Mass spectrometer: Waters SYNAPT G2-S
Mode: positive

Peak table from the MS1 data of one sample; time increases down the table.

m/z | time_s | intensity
150.111 | 673 | 1.4e2
492.281 | 674 | 2.1e2
331.212 | 674 | 1.7e2
477.263 | 674 | 2.3e2
205.161 | 674 | 1.8e2
325.213 | 675 | 1.5e2
448.253 | 675 | 1.6e2
230.249 | 675 | 1.5e2
279.093 | 677 | 1.6e2
170.128 | 677 | 2.8e2
415.211 | 678 | 1.3e2
205.163 | 679 | 1.5e2
194.117 | 679 | 2.7e2
325.209 | 679 | 1.4e2
59.061 | 679 | 1.7e2
279.091 | 680 | 2.1e2
175.625 | 680 | 1.4e2
171.148 | 680 | 2.2e2
158.012 | 681 | 3.1e2
240.229 | 681 | 1.6e2
331.716 | 681 | 1.5e2
447.268 | 681 | 1.9e2
199.181 | 681 | 1.5e2
59.061 | 682 | 2.1e2
331.212 | 682 | 2.1e2
301.285 | 683 | 2.4e2
558.319 | 684 | 1.6e2
325.210 | 684 | 1.6e2
171.112 | 684 | 2.6e2
473.263 | 684 | 2.3e2
125.108 | 686 | 1.3e2
331.213 | 686 | 2.2e2
171.149 | 686 | 2.8e2
513.307 | 687 | 1.3e2
279.092 | 687 | 2.1e2
199.180 | 687 | 1.4e2
170.128 | 687 | 2.6e2
240.230 | 688 | 1.9e2
313.240 | 688 | 1.9e2
156.077 | 688 | 1.3e2
150.113 | 690 | 2.2e2
274.179 | 690 | 1.4e2
448.253 | 690 | 1.8e2
492.281 | 690 | 1.6e2
167.154 | 690 | 2.2e2
446.268 | 690 | 3.0e2
192.160 | 690 | 1.3e2
175.626 | 691 | 1.7e2
167.155 | 691 | 2.8e2
473.264 | 691 | 1.6e2
331.213 | 692 | 1.5e2
171.113 | 692 | 1.7e2
301.285 | 692 | 1.5e2
446.268 | 693 | 2.5e2
150.113 | 693 | 1.9e2
171.149 | 694 | 2.5e2
447.257 | 695 | 2.5e2
205.161 | 695 | 1.6e2
139.123 | 695 | 3.0e2
149.024 | 695 | 1.3e2
256.964 | 695 | 1.5e2
129.102 | 695 | 1.6e2
491.281 | 697 | 2.8e2
313.238 | 698 | 1.9e2
171.149 | 698 | 2.2e2
448.255 | 698 | 1.8e2
229.050 | 698 | 1.9e2
150.112 | 699 | 2.5e2
147.011 | 699 | 2.0e2
171.112 | 699 | 1.4e2
463.245 | 699 | 1.4e2
256.965 | 699 | 1.5e2
446.267 | 699 | 2.8e2
205.162 | 699 | 1.9e2
492.278 | 699 | 1.8e2
194.118 | 699 | 1.7e2
308.709 | 700 | 1.4e2
139.124 | 700 | 2.7e2
171.149 | 700 | 2.0e2
446.267 | 701 | 2.3e2
256.963 | 701 | 1.9e2
489.262 | 701 | 1.6e2
279.090 | 703 | 2.0e2
331.215 | 704 | 2.1e2
492.283 | 704 | 2.4e2
473.264 | 705 | 1.9e2
492.277 | 705 | 1.6e2
446.263 | 705 | 2.2e2
448.250 | 706 | 2.2e2
139.123 | 706 | 2.6e2
129.103 | 706 | 1.4e2
313.237 | 707 | 2.0e2
149.023 | 707 | 1.3e2
129.102 | 707 | 2.7e2
361.179 | 707 | 1.5e2
199.179 | 707 | 1.4e2
149.023 | 707 | 1.3e2
240.231 | 707 | 3.0e2
229.050 | 707 | 1.4e2
167.154 | 708 | 2.8e2
157.974 | 708 | 1.4e2
394.291 | 709 | 1.7e2
477.261 | 709 | 1.7e2
279.093 | 709 | 2.2e2
171.151 | 709 | 1.8e2
313.238 | 709 | 2.3e2
291.140 | 710 | 1.4e2
187.126 | 710 | 1.4e2
446.269 | 710 | 2.6e2
59.060 | 710 | 2.3e2
342.722 | 710 | 1.5e2
292.142 | 710 | 1.5e2
229.050 | 710 | 2.0e2
170.129 | 711 | 3.1e2
372.333 | 711 | 1.7e2
194.119 | 711 | 1.5e2
301.285 | 711 | 2.1e2
331.215 | 711 | 1.9e2
256.963 | 712 | 2.6e2
167.154 | 712 | 2.5e2
279.094 | 713 | 2.1e2
491.270 | 713 | 2.1e2
150.112 | 713 | 1.8e2
448.256 | 713 | 2.1e2
446.262 | 714 | 1.6e2
256.964 | 714 | 1.5e2
147.010 | 717 | 1.9e2
463.246 | 717 | 1.8e2
199.180 | 718 | 1.9e2
171.149 | 718 | 2.3e2
240.231 | 718 | 1.9e2
171.112 | 718 | 1.6e2
305.035 | 718 | 1.5e2
446.268 | 718 | 2.8e2
448.252 | 718 | 2.5e2
421.235 | 718 | 1.7e2
331.211 | 719 | 2.6e2
313.237 | 719 | 1.6e2
158.014 | 720 | 2.4e2
331.214 | 720 | 1.8e2
313.239 | 720 | 1.5e2
194.117 | 721 | 2.1e2
331.212 | 722 | 3.0e2
492.282 | 723 | 1.5e2
477.263 | 723 | 1.6e2
156.075 | 723 | 1.5e2
139.123 | 723 | 2.7e2
301.285 | 723 | 2.0e2
150.112 | 723 | 1.4e2
394.291 | 724 | 1.6e2
111.092 | 724 | 2.9e2
187.126 | 724 | 1.4e2
240.230 | 725 | 2.8e2
492.274 | 725 | 1.4e2
171.151 | 726 | 2.4e2
157.974 | 726 | 1.7e2
313.236 | 726 | 2.1e2
331.712 | 727 | 1.5e2
388.175 | 727 | 1.3e2
279.093 | 727 | 2.1e2
125.107 | 727 | 1.5e2
156.077 | 727 | 1.5e2
313.238 | 729 | 1.7e2
139.123 | 730 | 2.0e2
325.215 | 730 | 1.5e2
331.213 | 730 | 1.6e2
256.964 | 730 | 1.6e2
279.095 | 731 | 1.9e2
167.153 | 731 | 3.1e2
291.136 | 731 | 3.1e2
129.102 | 732 | 1.8e2
301.282 | 732 | 2.8e2
187.127 | 732 | 1.4e2
279.093 | 733 | 2.0e2
171.113 | 733 | 2.0e2
175.625 | 733 | 1.9e2
492.278 | 733 | 1.4e2
158.014 | 734 | 2.8e2
448.252 | 734 | 1.8e2
150.112 | 734 | 1.5e2
158.011 | 734 | 2.9e2
124.025 | 734 | 2.2e2
313.236 | 734 | 1.7e2
513.308 | 735 | 1.4e2
158.014 | 735 | 2.2e2
331.213 | 736 | 2.8e2
194.117 | 736 | 2.1e2
171.150 | 736 | 2.6e2
492.278 | 736 | 2.0e2
279.093 | 737 | 2.3e2
372.336 | 737 | 1.6e2
187.126 | 738 | 1.5e2
331.213 | 738 | 2.8e2
139.123 | 738 | 2.2e2
147.011 | 738 | 2.2e2
158.013 | 739 | 3.0e2
59.061 | 740 | 1.9e2
388.179 | 740 | 1.5e2
150.112 | 740 | 1.7e2
240.231 | 740 | 2.8e2
199.181 | 740 | 1.9e2
129.102 | 740 | 1.4e2
394.292 | 741 | 1.5e2
301.283 | 741 | 2.3e2
194.117 | 743 | 1.6e2
149.023 | 743 | 1.4e2
205.163 | 743 | 2.4e2
171.112 | 744 | 1.4e2
256.965 | 744 | 2.1e2
446.263 | 744 | 1.8e2
274.181 | 745 | 2.2e2
199.181 | 745 | 1.5e2
205.162 | 745 | 1.5e2
477.263 | 746 | 1.4e2
187.127 | 746 | 1.3e2
125.107 | 747 | 1.4e2
325.213 | 748 | 1.7e2
448.253 | 748 | 2.4e2
157.976 | 748 | 1.4e2
308.706 | 748 | 1.9e2
205.162 | 749 | 1.8e2
492.280 | 750 | 1.9e2
325.212 | 750 | 1.8e2
171.113 | 750 | 2.1e2
331.210 | 750 | 2.0e2
394.293 | 750 | 1.4e2
291.137 | 751 | 2.8e2
240.232 | 751 | 1.6e2
274.179 | 751 | 1.4e2
170.128 | 752 | 2.9e2
279.091 | 752 | 2.4e2
256.963 | 752 | 2.3e2
279.096 | 752 | 1.6e2
313.236 | 753 | 2.3e2
129.102 | 753 | 2.2e2
477.260 | 753 | 1.5e2
59.060 | 753 | 1.5e2
301.285 | 754 | 2.3e2
187.126 | 754 | 1.8e2
167.154 | 754 | 2.7e2
183.111 | 754 | 1.6e2
325.210 | 754 | 1.4e2
139.122 | 754 | 2.1e2
170.129 | 756 | 2.7e2
313.236 | 756 | 1.3e2
171.112 | 758 | 1.9e2
59.061 | 758 | 1.4e2
331.214 | 758 | 2.4e2
446.275 | 758 | 1.7e2
171.148 | 759 | 2.0e2
147.011 | 759 | 1.4e2
175.625 | 759 | 1.6e2
167.154 | 760 | 3.0e2
446.261 | 761 | 1.8e2
230.246 | 761 | 1.4e2
187.126 | 761 | 1.4e2
308.707 | 762 | 2.1e2
147.012 | 762 | 1.4e2
156.078 | 763 | 1.4e2
313.238 | 763 | 2.0e2
125.107 | 763 | 1.5e2
85.029 | 764 | 1.4e2
331.212 | 764 | 1.9e2
157.973 | 764 | 1.5e2
167.154 | 764 | 3.1e2
301.281 | 764 | 1.9e2
446.268 | 765 | 3.0e2
491.273 | 765 | 2.4e2
194.117 | 765 | 1.6e2
205.162 | 765 | 1.5e2
477.260 | 765 | 1.4e2
150.112 | 765 | 1.6e2
301.287 | 765 | 1.6e2
421.232 | 766 | 1.4e2
194.116 | 766 | 1.8e2
157.974 | 767 | 1.7e2
240.230 | 767 | 1.6e2
446.264 | 768 | 2.7e2
447.269 | 769 | 1.4e2
149.023 | 770 | 1.3e2
147.011 | 770 | 1.6e2
448.251 | 770 | 1.3e2
313.238 | 770 | 2.2e2
256.963 | 770 | 1.6e2
167.154 | 771 | 2.7e2
194.115 | 771 | 1.8e2
199.181 | 771 | 1.8e2
446.274 | 771 | 1.6e2
331.217 | 771 | 1.5e2
240.232 | 772 | 2.3e2
229.049 | 772 | 1.3e2
129.102 | 773 | 2.3e2
492.285 | 773 | 1.4e2
256.964 | 773 | 1.8e2
291.142 | 774 | 1.7e2
331.213 | 774 | 1.8e2
313.239 | 774 | 1.4e2
150.112 | 774 | 1.6e2
325.213 | 774 | 1.6e2
171.149 | 775 | 2.7e2
279.093 | 775 | 1.9e2
139.123 | 775 | 2.5e2
372.334 | 776 | 1.4e2
230.247 | 776 | 1.9e2
157.974 | 776 | 1.3e2
331.211 | 778 | 1.7e2
301.286 | 778 | 1.9e2
492.280 | 778 | 1.9e2
59.061 | 778 | 1.4e2
291.136 | 779 | 2.8e2
279.092 | 779 | 1.7e2
171.150 | 780 | 2.6e2
171.113 | 780 | 2.3e2
279.092 | 781 | 2.1e2
331.213 | 781 | 1.8e2
199.180 | 782 | 1.5e2
171.114 | 782 | 2.3e2
205.162 | 783 | 2.1e2
244.642 | 783 | 1.4e2
240.232 | 783 | 2.7e2
256.965 | 783 | 1.8e2
167.153 | 784 | 2.6e2
194.116 | 784 | 1.6e2
372.331 | 784 | 1.8e2
129.102 | 785 | 2.3e2
514.293 | 785 | 1.5e2
447.270 | 786 | 1.6e2
513.312 | 786 | 1.8e2
171.149 | 787 | 2.5e2
256.965 | 788 | 2.4e2
262.981 | 788 | 1.5e2
325.213 | 788 | 1.5e2
194.117 | 789 | 1.5e2
171.113 | 789 | 1.8e2
394.290 | 790 | 1.5e2
447.255 | 790 | 2.8e2
309.209 | 790 | 1.3e2
331.213 | 790 | 2.4e2
372.332 | 791 | 1.4e2
492.281 | 791 | 2.8e2
448.254 | 791 | 2.7e2
156.077 | 791 | 1.8e2
279.093 | 792 | 2.1e2
331.213 | 792 | 1.9e2
325.207 | 792 | 1.7e2
175.627 | 792 | 2.2e2
313.237 | 793 | 1.7e2
394.291 | 793 | 1.6e2
129.102 | 793 | 2.1e2
180.980 | 793 | 1.5e2
447.273 | 793 | 1.5e2
421.234 | 794 | 1.4e2
256.964 | 796 | 2.0e2
171.113 | 796 | 1.5e2
199.178 | 797 | 1.5e2
139.123 | 798 | 2.9e2
149.024 | 798 | 1.6e2
129.102 | 798 | 1.9e2
194.117 | 798 | 1.7e2
477.261 | 798 | 1.4e2
313.237 | 799 | 1.5e2
446.269 | 800 | 2.7e2
256.965 | 800 | 1.7e2
199.179 | 800 | 1.5e2
372.333 | 801 | 1.4e2
240.232 | 801 | 1.9e2
448.254 | 801 | 1.4e2
59.061 | 802 | 1.3e2
301.287 | 802 | 2.2e2
391.286 | 802 | 1.5e2
167.155 | 802 | 2.8e2
150.113 | 803 | 1.7e2
313.238 | 804 | 1.5e2
180.978 | 804 | 1.4e2
359.162 | 804 | 1.4e2
448.256 | 804 | 1.7e2
421.237 | 804 | 1.6e2
199.181 | 805 | 1.4e2
331.212 | 805 | 2.1e2
492.275 | 805 | 1.4e2
331.215 | 805 | 1.4e2
301.284 | 806 | 2.6e2
279.091 | 806 | 2.2e2
394.293 | 806 | 1.4e2
167.154 | 806 | 2.6e2
129.102 | 806 | 1.8e2
139.123 | 807 | 2.1e2
230.247 | 809 | 1.7e2
514.293 | 810 | 1.4e2
447.269 | 810 | 1.3e2
301.286 | 810 | 1.4e2
279.095 | 810 | 1.5e2
187.127 | 810 | 1.4e2
446.264 | 810 | 2.0e2
313.235 | 810 | 1.7e2
171.113 | 811 | 1.8e2
240.231 | 811 | 1.8e2
256.965 | 811 | 1.8e2
194.116 | 812 | 1.5e2
139.123 | 812 | 2.5e2
